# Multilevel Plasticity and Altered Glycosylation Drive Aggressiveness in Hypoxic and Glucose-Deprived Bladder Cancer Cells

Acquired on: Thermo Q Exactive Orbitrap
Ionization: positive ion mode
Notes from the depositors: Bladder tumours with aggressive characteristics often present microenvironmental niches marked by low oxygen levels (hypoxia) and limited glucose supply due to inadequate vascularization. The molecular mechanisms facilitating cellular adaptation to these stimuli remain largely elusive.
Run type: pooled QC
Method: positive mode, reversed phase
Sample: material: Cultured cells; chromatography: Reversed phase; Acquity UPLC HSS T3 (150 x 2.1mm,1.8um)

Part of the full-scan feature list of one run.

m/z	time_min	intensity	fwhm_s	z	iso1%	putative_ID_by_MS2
566.4768	11.61	3.6e5	34	1	46
136.0638	11.68	3.3e5	74	-	-
89.0715	12.04	1.0e6	22	-	-
628.1929	12.11	3.4e5	5	1	62
138.0772	12.16	1.6e6	302	1	7	C5H8N5+
136.0171	12.16	3.6e5	24	-	-
550.4647	12.18	3.6e5	322	-	-
89.0715	12.27	1.1e6	7	-	-
89.0715	12.40	1.1e6	27	-	-
538.4648	12.40	4.1e5	325	-	-
136.0163	12.54	3.4e5	39	-	-
71.0862	12.61	3.2e5	5	-	-
391.2835	12.63	2.1e7	7	1	26
149.0233	12.63	1.2e7	8	1	8
413.2656	12.63	1.5e6	7	1	22
121.0286	12.63	5.9e5	8	-	-
167.0338	12.63	4.4e5	7	-	-
429.2396	12.63	4.0e5	7	1	30
113.1327	12.63	3.5e5	7	-	-
190.0498	12.63	3.2e5	8	-	-
371.3152	12.72	6.8e5	8	1	26	Di(2-ethylhexyl) adipate, C22H42O4 [M+H]+
136.0647	12.72	3.1e5	14	-	-
135.9791	12.79	3.3e5	22	-	-
89.0715	12.90	1.1e6	31	-	-
149.0233	12.95	2.8e6	92	-	-
136.0163	12.99	3.7e5	43	-	-
338.3412	13.04	4.0e6	7	1	25	FA 22:1 amide, C22H43NO [M+H]+
536.1647	13.06	6.5e5	28	1	42
136.0131	13.08	2.9e5	27	-	-
89.0715	13.35	1.0e6	5	-	-
135.9799	13.42	3.3e5	31	-	-
663.4518	13.47	3.3e6	60	1	48
136.0161	13.47	3.2e5	34	-	-
680.4780	13.49	1.3e6	64	-	-
74.0971	13.49	8.1e5	289	-	-
681.4814	13.56	6.1e5	65	1	24
89.0715	13.60	1.0e6	15	-	-
89.0715	13.71	9.8e5	15	-	-
136.0646	13.85	3.0e5	49	-	-
136.0164	13.92	3.5e5	58	-	-
89.0714	13.96	9.9e5	10	-	-
684.2008	13.99	5.1e5	299	-	-
135.9784	14.05	3.1e5	29	-	-
89.0714	14.12	9.6e5	8	-	-
685.2014	14.24	3.4e5	297	-	-
89.0715	14.35	9.4e5	22	-	-
543.4589	14.35	5.8e5	302	-	-
508.4626	14.35	4.5e5	309	-	-
135.9793	14.51	3.1e5	46	-	-
533.4741	14.53	3.5e5	195	-	-
552.4803	14.60	3.2e5	274	1	32
519.4590	14.62	1.2e6	314	1	39
531.4590	14.62	9.5e5	306	1	37
136.0215	14.64	4.3e7	35	-	-
540.4804	14.64	3.4e5	306	-	-
89.0715	14.69	9.3e5	18	-	-
136.0160	14.71	3.5e5	26	-	-
136.0113	14.76	4.5e5	5	-	-
136.0292	14.82	4.8e5	11	-	-
89.0714	14.89	8.5e5	5	-	-
136.0150	14.98	4.9e5	22	-	-
89.0715	15.03	9.4e5	9	-	-
136.0305	15.03	6.1e5	26	-	-
136.0162	15.03	3.2e5	26	-	-
136.0315	15.07	5.0e5	15	-	-
136.0118	15.12	6.0e5	12	-	-
521.4749	15.23	4.0e5	255	1	36
135.9797	15.30	2.9e5	7	-	-
136.0165	15.39	3.3e5	26	-	-
509.4751	15.43	3.9e5	216	-	-
136.0636	15.43	3.2e5	60	-	-
555.4583	15.46	3.2e5	308	-	-
760.5818	15.50	3.4e6	10	1	44	PC 34:1, C42H82NO8P [M+H]+
104.1073	15.50	2.9e6	4	-	-
732.5513	15.50	2.7e6	22	1	45
703.5724	15.50	2.0e6	5	-	-
786.5972	15.50	1.8e6	9	1	47	PC 36:2, C44H84NO8P [M+H]+
706.5359	15.50	1.6e6	35	1	43	PC 30:0, C38H76NO8P [M+H]+
782.5651	15.50	1.0e6	4	-	-	C42H82NNaO8P+
810.5970	15.50	8.3e5	10	-	-	PC 38:4, C46H84NO8P [M+H]+
808.5809	15.50	7.6e5	4	-	-
101.0713	15.50	3.5e5	6	-	-
128.0819	15.50	3.0e5	8	-	-
151.0351	15.53	3.8e6	13	1	4
163.1228	15.53	3.0e6	6	-	-
282.9046	15.53	2.0e6	5	-	-
173.0783	15.53	1.5e6	9	1	7
350.8918	15.53	1.5e6	4	-	-
296.9706	15.53	1.1e6	5	-	-
239.9662	15.53	9.6e5	5	-	-
152.9469	15.53	9.3e5	5	-	-
323.9311	15.53	8.4e5	4	-	-
193.9735	15.53	7.3e5	5	-	-
217.1044	15.53	6.7e5	6	-	-
418.8791	15.53	6.1e5	4	-	-
280.9927	15.53	5.6e5	5	-	-
480.8496	15.53	4.7e5	4	-	-
334.9142	15.53	4.6e5	4	-	-
111.0668	15.53	4.5e5	12	-	-
307.9534	15.53	4.5e5	4	-	-
152.0359	15.53	4.1e5	12	-	-
266.9269	15.53	4.1e5	4	-	-
75.1004	15.53	3.9e5	8	-	-
208.0391	15.53	3.7e5	6	-	-
261.1304	15.53	3.6e5	4	-	-
171.0055	15.53	3.0e5	9	-	-
125.9863	15.55	1.6e7	19	1	3
130.1590	15.55	1.2e7	6	1	9
167.0126	15.55	1.1e7	9	1	6
181.9881	15.55	4.0e6	15	1	5
255.9438	15.55	3.1e6	5	-	-
174.1851	15.55	2.1e6	5	1	12
270.9192	15.55	1.6e6	6	-	-
214.9173	15.55	9.5e5	5	-	-
311.9455	15.55	8.6e5	6	-	-
111.0394	15.55	8.1e5	13	-	-
184.9854	15.55	7.9e5	10	-	-
112.9786	15.55	7.7e5	15	-	-
154.0048	15.55	6.1e5	9	-	-
297.8800	15.55	5.1e5	5	-	-
338.9064	15.55	3.9e5	5	-	-
365.8673	15.55	3.7e5	5	-	-
366.8642	15.55	3.5e5	8	-	-
110.5217	15.55	3.5e5	4	-	-
164.0667	15.55	3.3e5	20	-	-
186.9808	15.55	3.3e5	10	-	-
137.9983	15.55	2.8e5	12	-	-
102.0342	15.57	8.7e6	15	-	-
144.9820	15.57	5.3e6	13	-	-
153.9932	15.57	3.4e6	15	-	-
109.5219	15.57	2.8e6	13	-	-
146.9802	15.57	2.4e6	13	1	5
97.9918	15.57	2.1e6	19	-	-
139.0178	15.57	1.6e6	12	1	7
139.9878	15.57	1.5e6	12	-	-
111.0205	15.57	1.2e6	11	-	-
156.9906	15.57	8.4e5	11	-	-
312.9424	15.57	6.7e5	13	-	-
141.9832	15.57	6.0e5	13	-	-
298.8769	15.57	5.5e5	9	-	-
112.0182	15.57	4.8e5	11	-	-
122.5473	15.57	4.6e5	10	-	-
233.9145	15.57	3.1e5	5	-	-
339.9031	15.57	2.9e5	8	-	-
301.1405	15.59	1.3e6	13	1	17
91.0281	15.59	3.7e5	39	-	-
99.5127	15.59	3.6e5	14	-	-
157.0834	15.59	3.3e5	10	-	-
90.5264	15.61	5.0e6	42	-	-
123.0405	15.61	3.3e6	28	1	5
271.9160	15.61	1.9e6	16	1	4
94.0456	15.61	1.4e6	24	-	-
115.9642	15.61	8.9e5	18	-	-
110.5221	15.61	8.0e5	26	-	-
102.5359	15.61	7.4e5	15	-	-
124.0412	15.61	4.4e5	28	-	-
121.9581	15.61	4.0e5	8	-	-
117.9597	15.61	3.5e5	22	-	-
190.9791	15.61	3.3e5	13	-	-
154.9901	15.63	1.7e7	30	1	4
110.0203	15.63	9.4e6	26	-	-
81.5212	15.63	4.0e6	35	-	-
89.0089	15.63	9.1e5	40	-	-
109.0227	15.63	6.3e5	25	-	-
165.9828	15.63	5.7e5	18	-	-
82.0144	15.63	5.4e5	38	1	13
125.9643	15.63	4.2e5	29	-	-
205.9715	15.63	4.1e5	10	-	-
178.9906	15.63	4.0e5	10	-	-
300.9200	15.63	3.8e5	22	-	-
146.1651	15.63	3.2e5	6	-	-
145.0351	15.65	5.1e6	19	1	5
166.9710	15.65	1.1e6	8	-	-
138.9952	15.65	6.2e5	34	-	-
140.9512	15.65	5.8e5	30	-	-
155.9905	15.65	3.8e5	29	-	-
203.2229	15.65	3.2e5	8	-	-
196.9614	15.65	3.2e5	11	-	-
90.0088	15.65	2.8e5	10	-	-
194.9659	15.67	3.5e6	10	-	-
104.0090	15.67	3.3e5	34	-	-
203.9759	15.69	9.6e5	15	-	-
222.9607	15.69	7.2e5	15	-	-
162.0704	15.69	5.3e5	16	-	-
193.0651	15.69	4.2e5	39	-	-
143.0395	15.71	3.5e7	20	1	4
219.9481	15.71	1.3e6	19	-	-
231.9707	15.71	1.2e6	16	-	-
152.9948	15.71	1.1e6	30	-	-
102.0134	15.74	9.7e6	9	1	3
144.0235	15.74	8.1e5	33	-	-
246.9460	15.74	6.6e5	19	-	-
215.9932	15.74	3.5e5	16	-	-
247.9430	15.76	2.6e6	19	1	3
158.0027	15.78	1.5e6	26	1	6
147.0343	15.78	3.1e5	24	-	-
328.9148	15.78	2.9e5	23	-	-
120.0238	15.84	1.4e7	50	-	-
102.0134	15.84	1.0e7	6	-	-
89.5073	15.86	4.8e6	8	-	-
88.5097	15.86	3.7e5	37	-	-
90.0088	15.86	3.4e5	11	-	-
169.9772	15.95	2.9e6	28	1	6
214.0397	15.95	4.8e5	27	-	-
113.9639	15.97	2.9e7	54	-	-
111.9847	15.97	8.1e5	28	-	-
246.9353	15.97	6.3e5	27	-	-
169.9975	15.97	5.7e5	27	-	-
99.0142	15.97	4.9e5	48	-	-
195.9245	15.97	4.5e5	31	-	-
149.9560	15.97	3.0e5	23	-	-
171.9928	15.99	9.2e6	28	1	4
199.9877	16.03	5.4e5	34	-	-
275.8886	16.05	8.7e5	50	-	-
130.9664	16.07	1.9e7	37	-	-
148.9769	16.14	5.7e6	98	-	-
128.9508	16.22	7.7e6	38	-	-
158.9612	16.31	4.4e6	36	-	-
79.0219	16.37	2.5e6	52	-	-
163.0388	16.42	4.9e6	47	-	-
84.0814	16.42	3.0e6	51	-	-
79.0219	16.78	2.1e6	80	-	-
99.0141	17.11	3.0e5	23	-	-
99.0141	17.46	3.1e5	5	-	-
148.9770	17.59	3.2e6	7	-	-
148.9770	17.72	3.2e6	9	-	-
